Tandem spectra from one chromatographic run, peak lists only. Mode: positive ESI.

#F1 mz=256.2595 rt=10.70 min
{102.091, 10000}|{256.259, 9800}|{116.107, 7085}|{145.101, 6226}|{131.083, 5562}|{155.090, 4966}|{130.118, 4106}|{95.080, 3708}|{117.962, 3376}|{100.061, 3047}|{95.087, 2715}|{143.081, 2649}|{160.121, 2583}|{95.074, 2450}|{187.157, 2450}|{100.067, 2318}|{161.095, 2318}|{254.240, 2185}

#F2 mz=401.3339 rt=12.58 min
{216.057, 10000}|{216.066, 9263}|{399.299, 7212}|{397.334, 6802}|{399.312, 6558}|{109.093, 5820}|{397.322, 5737}|{109.100, 5327}|{216.048, 4917}|{216.076, 4836}|{399.286, 4590}|{121.087, 4180}|{397.347, 3689}|{399.324, 3525}|{397.448, 3442}|{121.080, 3362}|{173.104, 3115}|{98.101, 3032}

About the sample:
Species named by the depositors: Fungi
Instrument: micrOTOF
Preparation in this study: Crude extracts of fungal pure cultures analysed by UPLC-HR-ESI-MS/MS on a micrOTOF instrument.
Setting: root endosphere of plants, Europe
Method: UPLC-HR-ESI-MS/MS micrOTOF
Material: crude extract of pure culture
Dataset: Metabolomics-based chemotaxonomy of root endophytic fungi - UPLC-HR-ESI-MS/MS dataset
